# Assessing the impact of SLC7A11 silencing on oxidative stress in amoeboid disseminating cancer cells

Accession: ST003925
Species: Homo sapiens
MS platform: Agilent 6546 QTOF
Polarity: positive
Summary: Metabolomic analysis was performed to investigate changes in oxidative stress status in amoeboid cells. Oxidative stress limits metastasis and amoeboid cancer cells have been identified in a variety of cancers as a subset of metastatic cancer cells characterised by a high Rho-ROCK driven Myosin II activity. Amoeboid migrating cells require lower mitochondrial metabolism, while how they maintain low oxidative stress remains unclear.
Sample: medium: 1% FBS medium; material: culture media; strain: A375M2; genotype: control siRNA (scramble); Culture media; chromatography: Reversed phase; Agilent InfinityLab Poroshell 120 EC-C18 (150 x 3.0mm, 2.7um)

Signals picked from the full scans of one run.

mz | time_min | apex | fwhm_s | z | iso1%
841.635 | 11.16 | 7.2e3 | 4 | - | -
273.164 | 11.17 | 1.6e4 | 12 | - | -
1051.038 | 11.17 | 6.2e3 | 7 | 2 | 131
196.914 | 11.17 | 5.6e3 | 10 | - | -
549.108 | 11.19 | 2.8e4 | 5 | 1 | 28
527.127 | 11.19 | 8.9e3 | 5 | - | -
1051.287 | 11.19 | 7.0e3 | 12 | 2 | 84
879.233 | 11.21 | 1.1e4 | 5 | - | -
220.040 | 11.22 | 2.8e4 | 12 | 1 | 17
292.097 | 11.22 | 2.3e4 | 11 | 1 | 22
567.020 | 11.22 | 2.1e4 | 11 | 1 | 26
391.066 | 11.22 | 2.1e4 | 11 | 1 | 24
194.078 | 11.22 | 2.1e4 | 11 | - | -
203.079 | 11.22 | 1.9e4 | 11 | - | -
307.107 | 11.22 | 1.9e4 | 11 | 1 | 22
199.082 | 11.22 | 1.7e4 | 11 | - | -
111.090 | 11.22 | 1.6e4 | 12 | - | -
235.071 | 11.22 | 1.6e4 | 11 | - | -
202.029 | 11.22 | 1.5e4 | 11 | - | -
743.164 | 11.22 | 1.4e4 | 9 | 1 | 43
103.053 | 11.22 | 1.3e4 | 11 | - | -
145.076 | 11.22 | 1.3e4 | 12 | - | -
229.131 | 11.22 | 1.2e4 | 11 | - | -
919.124 | 11.22 | 1.1e4 | 10 | - | -
174.020 | 11.22 | 1.0e4 | 10 | - | -
273.051 | 11.22 | 8.6e3 | 9 | - | -
172.041 | 11.22 | 8.4e3 | 9 | - | -
349.076 | 11.22 | 8.3e3 | 9 | - | -
289.097 | 11.22 | 7.7e3 | 9 | - | -
523.031 | 11.22 | 7.7e3 | 10 | - | -
742.980 | 11.22 | 7.0e3 | 11 | - | -
158.056 | 11.22 | 6.6e3 | 10 | - | -
287.114 | 11.22 | 6.6e3 | 8 | - | -
699.177 | 11.22 | 6.6e3 | 8 | - | -
749.181 | 11.22 | 6.4e3 | 9 | - | -
1082.547 | 11.22 | 6.1e3 | 5 | 2 | 80
232.149 | 11.22 | 6.1e3 | 9 | - | -
329.059 | 11.22 | 6.0e3 | 7 | - | -
301.114 | 11.22 | 6.0e3 | 10 | - | -
462.125 | 11.22 | 5.6e3 | 11 | - | -
903.162 | 11.22 | 5.5e3 | 6 | - | -
235.105 | 11.24 | 2.7e4 | 11 | 1 | 14
112.020 | 11.24 | 2.1e4 | 10 | - | -
257.086 | 11.24 | 2.1e4 | 11 | - | -
137.077 | 11.24 | 1.3e4 | 10 | - | -
304.208 | 11.24 | 1.3e4 | 4 | - | -
192.045 | 11.24 | 1.2e4 | 11 | - | -
142.030 | 11.24 | 1.2e4 | 11 | - | -
318.138 | 11.24 | 1.2e4 | 6 | - | -
176.092 | 11.24 | 1.0e4 | 11 | - | -
234.109 | 11.24 | 9.8e3 | 9 | - | -
397.075 | 11.24 | 9.5e3 | 10 | - | -
143.062 | 11.24 | 9.3e3 | 10 | - | -
216.060 | 11.24 | 7.9e3 | 9 | - | -
140.069 | 11.24 | 6.7e3 | 9 | - | -
969.344 | 11.24 | 6.1e3 | 7 | - | -
159.089 | 11.26 | 2.0e4 | 12 | - | -
353.087 | 11.26 | 1.4e4 | 11 | - | -
176.067 | 11.26 | 1.3e4 | 10 | - | -
137.040 | 11.26 | 1.1e4 | 10 | - | -
606.251 | 11.26 | 9.0e3 | 6 | - | -
120.079 | 11.26 | 7.9e3 | 13 | - | -
217.094 | 11.26 | 7.2e3 | 9 | - | -
966.133 | 11.26 | 7.1e3 | 4 | - | -
969.275 | 11.26 | 6.6e3 | 7 | - | -
628.234 | 11.26 | 6.0e3 | 7 | - | -
903.126 | 11.26 | 6.0e3 | 5 | - | -
965.995 | 11.26 | 5.7e3 | 4 | - | -
334.115 | 11.26 | 5.4e3 | 6 | - | -
1040.299 | 11.26 | 5.3e3 | 5 | - | -
1082.307 | 11.26 | 5.2e3 | 4 | - | -
374.110 | 11.27 | 2.0e4 | 6 | - | -
352.128 | 11.27 | 1.2e4 | 5 | - | -
332.145 | 11.27 | 8.8e3 | 7 | - | -
311.157 | 11.27 | 8.8e3 | 9 | - | -
157.095 | 11.27 | 8.3e3 | 10 | - | -
551.050 | 11.27 | 7.0e3 | 10 | - | -
682.224 | 11.27 | 6.5e3 | 4 | - | -
969.207 | 11.27 | 6.1e3 | 6 | - | -
185.068 | 11.27 | 6.1e3 | 9 | - | -
1043.913 | 11.27 | 5.7e3 | 6 | - | -
313.123 | 11.27 | 5.6e3 | 8 | - | -
104.051 | 11.29 | 2.2e4 | 11 | - | -
194.061 | 11.29 | 1.7e4 | 11 | - | -
178.084 | 11.29 | 1.3e4 | 10 | - | -
348.081 | 11.29 | 1.3e4 | 9 | - | -
139.085 | 11.29 | 1.2e4 | 11 | - | -
230.138 | 11.29 | 1.1e4 | 11 | - | -
147.024 | 11.29 | 8.4e3 | 9 | - | -
100.045 | 11.29 | 7.1e3 | 9 | - | -
257.125 | 11.29 | 7.0e3 | 10 | - | -
113.106 | 11.29 | 6.8e3 | 8 | - | -
1052.984 | 11.29 | 6.1e3 | 5 | - | -
115.020 | 11.29 | 5.8e3 | 8 | - | -
1057.290 | 11.29 | 5.8e3 | 11 | - | -
156.045 | 11.29 | 5.5e3 | 8 | - | -
117.064 | 11.29 | 5.2e3 | 9 | - | -
231.146 | 11.31 | 2.6e4 | 11 | - | -
162.089 | 11.31 | 1.5e4 | 11 | - | -
291.112 | 11.31 | 1.3e4 | 11 | - | -
337.107 | 11.31 | 1.3e4 | 7 | - | -
239.076 | 11.31 | 1.1e4 | 10 | - | -
276.139 | 11.31 | 9.1e3 | 9 | - | -
977.776 | 11.31 | 8.5e3 | 5 | - | -
1053.064 | 11.31 | 7.6e3 | 4 | - | -
912.654 | 11.31 | 7.3e3 | 5 | - | -
977.920 | 11.31 | 7.3e3 | 5 | - | -
977.698 | 11.31 | 6.9e3 | 5 | - | -
1053.446 | 11.31 | 6.7e3 | 5 | - | -
1054.602 | 11.31 | 6.0e3 | 7 | - | -
1040.219 | 11.31 | 5.7e3 | 5 | - | -
855.676 | 11.31 | 5.2e3 | 6 | - | -
218.045 | 11.32 | 1.2e4 | 11 | - | -
912.721 | 11.32 | 7.7e3 | 5 | 3 | 224
213.097 | 11.32 | 7.5e3 | 10 | - | -
1052.824 | 11.32 | 7.1e3 | 5 | - | -
1052.840 | 11.32 | 7.0e3 | 5 | - | -
855.867 | 11.32 | 6.9e3 | 5 | - | -
977.849 | 11.32 | 6.9e3 | 6 | - | -
1053.138 | 11.32 | 6.9e3 | 5 | - | -
920.127 | 11.32 | 6.6e3 | 10 | - | -
1095.265 | 11.32 | 6.6e3 | 9 | - | -
925.130 | 11.32 | 5.3e3 | 8 | - | -
912.924 | 11.34 | 8.9e3 | 5 | - | -
1141.160 | 11.34 | 7.8e3 | 4 | - | -
385.215 | 11.34 | 6.6e3 | 4 | - | -
1143.156 | 11.34 | 6.4e3 | 6 | - | -
144.078 | 11.36 | 3.5e4 | 4 | - | -
130.064 | 11.36 | 2.6e4 | 5 | - | -
143.071 | 11.36 | 2.4e4 | 3 | - | -
117.055 | 11.36 | 2.0e4 | 4 | - | -
115.052 | 11.36 | 1.9e4 | 4 | - | -
913.128 | 11.36 | 1.7e4 | 3 | - | -
1053.528 | 11.36 | 1.6e4 | 6 | - | -
978.271 | 11.36 | 1.6e4 | 4 | - | -
1053.298 | 11.36 | 1.5e4 | 5 | - | -
978.353 | 11.36 | 1.5e4 | 6 | 1 | 31
1053.373 | 11.36 | 1.2e4 | 6 | - | -
912.992 | 11.36 | 1.2e4 | 4 | - | -
978.208 | 11.36 | 1.1e4 | 5 | - | -
1053.458 | 11.36 | 1.1e4 | 6 | - | -
1141.075 | 11.36 | 1.1e4 | 5 | - | -
978.137 | 11.36 | 1.1e4 | 5 | - | -
1053.216 | 11.36 | 1.0e4 | 6 | - | -
855.991 | 11.36 | 9.2e3 | 6 | - | -
979.850 | 11.36 | 8.9e3 | 6 | - | -
856.179 | 11.36 | 8.7e3 | 6 | - | -
978.063 | 11.36 | 8.6e3 | 6 | - | -
978.287 | 11.36 | 7.9e3 | 7 | - | -
855.931 | 11.36 | 7.7e3 | 6 | - | -
1244.896 | 11.36 | 6.9e3 | 5 | - | -
1140.905 | 11.36 | 5.9e3 | 6 | 2 | 114
1244.617 | 11.36 | 5.5e3 | 5 | - | -
1141.320 | 11.37 | 7.7e3 | 9 | - | -
176.968 | 11.49 | 5.4e3 | 6 | - | -
158.959 | 11.51 | 6.1e3 | 5 | - | -
352.122 | 11.57 | 2.7e4 | 5 | - | -
146.058 | 11.57 | 2.1e4 | 5 | - | -
158.082 | 11.57 | 2.0e4 | 5 | - | -
103.053 | 11.57 | 1.9e4 | 7 | - | -
104.048 | 11.57 | 1.4e4 | 5 | - | -
146.094 | 11.57 | 1.3e4 | 5 | - | -
330.141 | 11.59 | 3.2e4 | 6 | 1 | 23
132.079 | 11.59 | 2.2e4 | 5 | - | -
130.063 | 11.59 | 2.2e4 | 6 | - | -
144.079 | 11.59 | 1.3e4 | 6 | - | -
126.053 | 11.59 | 1.2e4 | 6 | - | -
117.056 | 11.59 | 1.0e4 | 6 | - | -
107.047 | 11.59 | 9.0e3 | 4 | - | -
172.073 | 11.59 | 5.6e3 | 4 | - | -
745.893 | 11.71 | 8.3e3 | 5 | - | -
932.114 | 11.71 | 6.3e3 | 4 | - | -
828.547 | 11.74 | 9.3e3 | 6 | - | -
1502.883 | 11.74 | 5.7e3 | 6 | - | -
243.084 | 11.76 | 1.6e4 | 5 | - | -
176.968 | 11.87 | 6.0e3 | 23 | - | -
198.950 | 12.04 | 5.7e3 | 8 | - | -
129.068 | 12.06 | 2.6e4 | 6 | - | -
203.114 | 12.06 | 1.6e4 | 6 | - | -
131.047 | 12.06 | 1.3e4 | 6 | - | -
505.036 | 12.06 | 1.2e4 | 6 | - | -
130.070 | 12.06 | 8.5e3 | 5 | - | -
117.055 | 12.07 | 2.8e4 | 6 | - | -
172.073 | 12.07 | 2.3e4 | 6 | - | -
107.047 | 12.07 | 1.7e4 | 6 | - | -
217.130 | 12.07 | 1.4e4 | 6 | - | -
263.135 | 12.07 | 1.3e4 | 6 | - | -
105.043 | 12.07 | 1.1e4 | 6 | - | -
128.060 | 12.07 | 1.1e4 | 5 | - | -
192.099 | 12.07 | 1.1e4 | 6 | - | -
104.055 | 12.07 | 1.0e4 | 5 | - | -
144.079 | 12.07 | 8.6e3 | 5 | - | -
390.875 | 12.16 | 6.2e3 | 43 | - | -
700.166 | 12.21 | 1.6e4 | 21 | 1 | 41
335.100 | 12.21 | 7.9e3 | 24 | - | -
331.203 | 12.21 | 6.4e3 | 10 | - | -
118.918 | 12.26 | 7.6e3 | 22 | - | -
198.949 | 12.26 | 6.3e3 | 14 | - | -
196.904 | 12.31 | 1.2e4 | 35 | - | -
176.968 | 12.31 | 6.8e3 | 23 | - | -
1351.827 | 12.32 | 5.5e3 | 9 | - | -
214.915 | 12.34 | 1.1e4 | 41 | - | -
399.193 | 12.36 | 1.0e4 | 4 | - | -
658.225 | 12.47 | 6.9e3 | 13 | - | -
1278.019 | 12.49 | 6.5e3 | 8 | - | -
366.133 | 12.49 | 5.8e3 | 7 | - | -
1136.147 | 12.51 | 6.7e3 | 12 | - | -
292.097 | 12.51 | 5.9e3 | 13 | - | -
657.223 | 12.54 | 1.7e4 | 20 | - | -
274.087 | 12.56 | 9.9e3 | 17 | - | -
390.875 | 12.81 | 6.1e3 | 18 | - | -
176.968 | 12.86 | 6.0e3 | 10 | - | -
1253.175 | 12.91 | 6.7e3 | 7 | - | -
1070.032 | 12.92 | 2.7e4 | 7 | - | -
1426.379 | 12.92 | 1.6e4 | 7 | - | -
1069.153 | 12.92 | 1.5e4 | 6 | - | -
1072.276 | 12.92 | 1.3e4 | 7 | - | -
1074.521 | 12.92 | 1.2e4 | 7 | 2 | 72
855.828 | 12.92 | 1.1e4 | 6 | - | -
1072.158 | 12.92 | 1.0e4 | 7 | 2 | 98
1091.778 | 12.92 | 1.0e4 | 7 | - | -
1225.022 | 12.92 | 1.0e4 | 8 | 1 | 69
1074.273 | 12.92 | 1.0e4 | 6 | 1 | 50
1227.442 | 12.92 | 9.9e3 | 6 | - | -
1225.880 | 12.92 | 9.8e3 | 10 | - | -
1247.873 | 12.92 | 9.5e3 | 9 | - | -
1222.510 | 12.92 | 8.8e3 | 6 | 2 | 76
1228.173 | 12.92 | 8.6e3 | 9 | - | -
1225.902 | 12.92 | 8.5e3 | 6 | - | -
1458.857 | 12.92 | 8.2e3 | 9 | - | -
1247.028 | 12.92 | 8.0e3 | 8 | 1 | 84
1072.784 | 12.92 | 7.9e3 | 7 | - | -
1432.035 | 12.92 | 7.6e3 | 6 | 1 | 78
1253.310 | 12.92 | 6.8e3 | 4 | - | -
1426.704 | 12.92 | 6.8e3 | 8 | - | -
1426.678 | 12.92 | 6.7e3 | 10 | - | -
1432.538 | 12.92 | 6.3e3 | 4 | 2 | 94
1459.190 | 12.92 | 6.0e3 | 5 | - | -
1484.524 | 12.92 | 5.9e3 | 7 | - | -
1454.711 | 12.92 | 5.7e3 | 6 | 3 | 151
953.019 | 12.92 | 5.4e3 | 6 | 3 | 176
1426.037 | 12.94 | 3.4e4 | 6 | - | -
950.806 | 12.94 | 2.9e4 | 6 | - | -
950.695 | 12.94 | 2.9e4 | 6 | - | -
1069.280 | 12.94 | 2.9e4 | 6 | 2 | 186
1222.770 | 12.94 | 2.3e4 | 7 | - | -
951.029 | 12.94 | 2.2e4 | 6 | - | -
951.142 | 12.94 | 2.0e4 | 6 | - | -
1225.453 | 12.94 | 2.0e4 | 5 | - | -
1425.367 | 12.94 | 2.0e4 | 6 | 3 | 190
1221.743 | 12.94 | 1.9e4 | 6 | - | -
1070.155 | 12.94 | 1.8e4 | 7 | - | -
1225.602 | 12.94 | 1.8e4 | 8 | - | -
1225.317 | 12.94 | 1.8e4 | 6 | - | -
1225.170 | 12.94 | 1.7e4 | 6 | - | -
1247.312 | 12.94 | 1.5e4 | 7 | - | -
1247.455 | 12.94 | 1.5e4 | 6 | - | -
1223.032 | 12.94 | 1.5e4 | 7 | - | -
1247.600 | 12.94 | 1.4e4 | 7 | - | -
950.583 | 12.94 | 1.4e4 | 7 | 3 | 248
1425.201 | 12.94 | 1.3e4 | 7 | 3 | 229
1072.402 | 12.94 | 1.3e4 | 7 | - | -
1227.736 | 12.94 | 1.3e4 | 4 | - | -
1227.879 | 12.94 | 1.2e4 | 6 | - | -
1074.399 | 12.94 | 1.2e4 | 7 | - | -
1225.742 | 12.94 | 1.1e4 | 7 | - | -
1247.167 | 12.94 | 1.1e4 | 7 | - | -
1455.021 | 12.94 | 1.1e4 | 7 | 2 | 89
1253.019 | 12.94 | 1.1e4 | 5 | - | -
1454.874 | 12.94 | 1.0e4 | 5 | 2 | 126
1252.876 | 12.94 | 1.0e4 | 8 | - | -
950.474 | 12.94 | 1.0e4 | 5 | - | -
955.134 | 12.94 | 9.9e3 | 4 | - | -
1429.216 | 12.94 | 9.8e3 | 10 | 2 | 89
1433.022 | 12.94 | 9.8e3 | 10 | - | -
1455.215 | 12.94 | 9.7e3 | 10 | - | -
1074.151 | 12.94 | 9.6e3 | 6 | - | -
1228.598 | 12.94 | 9.5e3 | 7 | - | -
1091.650 | 12.94 | 9.4e3 | 5 | - | -
1228.306 | 12.94 | 9.3e3 | 7 | - | -
1070.276 | 12.94 | 9.3e3 | 8 | - | -
951.363 | 12.94 | 9.3e3 | 5 | - | -
1091.524 | 12.94 | 9.3e3 | 6 | - | -
1429.032 | 12.94 | 9.0e3 | 5 | 3 | 149
1252.586 | 12.94 | 8.9e3 | 5 | - | -
1228.026 | 12.94 | 8.7e3 | 8 | - | -
1227.467 | 12.94 | 8.5e3 | 5 | 1 | 77
1454.687 | 12.94 | 8.5e3 | 5 | 2 | 126
1247.889 | 12.94 | 8.2e3 | 5 | - | -
1250.452 | 12.94 | 8.2e3 | 4 | - | -
1072.015 | 12.94 | 7.8e3 | 5 | 2 | 150
1461.355 | 12.94 | 7.7e3 | 7 | 1 | 70
1096.529 | 12.94 | 7.6e3 | 7 | - | -
1247.185 | 12.94 | 7.5e3 | 10 | - | -
855.925 | 12.94 | 7.5e3 | 6 | - | -
856.125 | 12.94 | 7.4e3 | 5 | - | -
1432.361 | 12.94 | 6.7e3 | 5 | 2 | 112
1458.521 | 12.94 | 6.5e3 | 5 | - | -
1096.392 | 12.94 | 6.4e3 | 8 | - | -
1197.449 | 12.94 | 6.0e3 | 6 | - | -
1428.857 | 12.94 | 5.6e3 | 4 | 3 | 247
422.130 | 12.96 | 3.1e4 | 10 | 1 | 26
291.115 | 12.96 | 2.2e4 | 5 | - | -
247.070 | 12.96 | 2.2e4 | 10 | - | -
1426.366 | 12.96 | 1.5e4 | 8 | - | -
1221.759 | 12.96 | 1.4e4 | 8 | - | -
1247.736 | 12.96 | 1.3e4 | 6 | - | -
1425.559 | 12.96 | 1.3e4 | 9 | 3 | 167
1454.854 | 12.96 | 1.1e4 | 10 | 2 | 114
209.113 | 12.96 | 1.0e4 | 4 | - | -
951.265 | 12.96 | 1.0e4 | 5 | - | -
953.248 | 12.96 | 9.3e3 | 5 | - | -
1426.520 | 12.96 | 8.6e3 | 7 | - | -
1458.690 | 12.96 | 7.8e3 | 6 | - | -
1228.155 | 12.96 | 7.8e3 | 4 | - | -
1197.874 | 12.96 | 7.8e3 | 5 | - | -
1223.178 | 12.96 | 7.6e3 | 6 | - | -
1074.911 | 12.96 | 7.3e3 | 10 | - | -
1250.608 | 12.96 | 7.3e3 | 5 | - | -
1197.599 | 12.96 | 7.1e3 | 5 | - | -
1432.190 | 12.96 | 6.6e3 | 6 | 2 | 96
1455.543 | 12.96 | 6.5e3 | 6 | - | -
1253.155 | 12.96 | 6.4e3 | 6 | - | -
1461.674 | 12.96 | 5.3e3 | 8 | - | -
160.039 | 12.97 | 1.5e4 | 10 | - | -
1225.760 | 12.97 | 8.2e3 | 6 | - | -
1197.734 | 12.97 | 8.1e3 | 7 | - | -
336.103 | 12.97 | 7.7e3 | 10 | - | -
1455.346 | 12.97 | 6.6e3 | 11 | - | -
1397.017 | 12.97 | 5.8e3 | 7 | - | -
114.035 | 12.97 | 5.8e3 | 8 | - | -
1240.306 | 13.01 | 8.4e3 | 7 | - | -
1240.613 | 13.01 | 7.7e3 | 7 | - | -
1429.558 | 13.01 | 6.1e3 | 7 | - | -
1085.287 | 13.02 | 1.1e4 | 11 | - | -
1239.895 | 13.02 | 8.9e3 | 17 | - | -
1085.162 | 13.02 | 8.8e3 | 7 | - | -
1239.758 | 13.02 | 7.5e3 | 9 | - | -
1084.911 | 13.02 | 7.4e3 | 6 | 2 | 108
1446.546 | 13.02 | 6.1e3 | 5 | - | -
1240.463 | 13.04 | 8.4e3 | 9 | - | -
1446.366 | 13.04 | 6.6e3 | 9 | - | -
1240.183 | 13.06 | 1.4e4 | 9 | - | -
1240.326 | 13.06 | 9.7e3 | 15 | - | -
425.130 | 13.06 | 9.4e3 | 8 | - | -
1240.343 | 13.06 | 8.9e3 | 11 | - | -
1446.699 | 13.06 | 7.7e3 | 7 | - | -
1085.524 | 13.06 | 7.2e3 | 7 | - | -
1240.484 | 13.06 | 6.5e3 | 10 | - | -
277.136 | 13.07 | 1.6e4 | 5 | - | -
1240.038 | 13.07 | 1.2e4 | 11 | - | -
1239.913 | 13.07 | 7.2e3 | 9 | - | -
1085.151 | 13.07 | 7.1e3 | 6 | - | -
1085.416 | 13.07 | 6.9e3 | 6 | - | -
1239.744 | 13.09 | 6.3e3 | 5 | - | -
1240.164 | 13.11 | 6.1e3 | 12 | - | -
371.234 | 13.16 | 3.4e4 | 4 | - | -
687.203 | 13.17 | 2.7e4 | 5 | 1 | 40
389.244 | 13.26 | 1.0e4 | 12 | - | -
190.082 | 13.31 | 5.7e3 | 4 | - | -
338.152 | 13.41 | 1.2e4 | 5 | - | -
367.126 | 13.44 | 3.0e4 | 5 | 1 | 22
389.107 | 13.44 | 1.4e4 | 5 | - | -
346.253 | 13.46 | 3.7e4 | 6 | 1 | 21
118.918 | 13.46 | 1.8e4 | 33 | - | -
290.113 | 13.46 | 1.5e4 | 6 | - | -
116.939 | 13.46 | 7.3e3 | 27 | - | -
236.896 | 13.46 | 7.2e3 | 22 | - | -
102.924 | 13.47 | 7.9e3 | 31 | - | -
272.102 | 13.47 | 6.9e3 | 4 | - | -
287.301 | 13.49 | 9.3e3 | 5 | - | -
190.083 | 13.51 | 1.4e4 | 4 | - | -
687.201 | 13.51 | 1.0e4 | 12 | - | -
269.131 | 13.51 | 8.9e3 | 6 | - | -
390.875 | 13.51 | 8.5e3 | 152 | - | -
687.213 | 13.51 | 7.3e3 | 11 | - | -
306.176 | 13.52 | 9.0e3 | 4 | - | -
371.234 | 13.54 | 3.2e4 | 5 | - | -
466.192 | 13.54 | 5.7e3 | 7 | - | -
217.061 | 13.57 | 9.7e3 | 7 | - | -
291.111 | 13.57 | 8.8e3 | 6 | - | -
905.083 | 13.57 | 7.9e3 | 5 | - | -
170.042 | 13.57 | 7.4e3 | 7 | - | -
214.014 | 13.57 | 7.2e3 | 7 | - | -
235.116 | 13.57 | 6.3e3 | 4 | - | -
1085.198 | 13.57 | 5.2e3 | 4 | - | -
549.007 | 13.59 | 3.6e4 | 8 | 1 | 24
735.138 | 13.59 | 3.6e4 | 6 | 1 | 41
1041.233 | 13.59 | 3.5e4 | 6 | 1 | 64
253.127 | 13.59 | 3.0e4 | 7 | 1 | 21
239.075 | 13.59 | 2.9e4 | 7 | - | -
142.029 | 13.59 | 2.6e4 | 7 | - | -
1069.231 | 13.59 | 2.3e4 | 5 | 1 | 64
346.085 | 13.59 | 2.3e4 | 5 | 2 | 50
266.543 | 13.59 | 2.2e4 | 6 | - | -
345.052 | 13.59 | 2.1e4 | 6 | 1 | 34
362.087 | 13.59 | 2.0e4 | 5 | 2 | 47
707.141 | 13.59 | 1.9e4 | 6 | 1 | 44
181.070 | 13.59 | 1.9e4 | 7 | - | -
1025.255 | 13.59 | 1.7e4 | 5 | 1 | 63
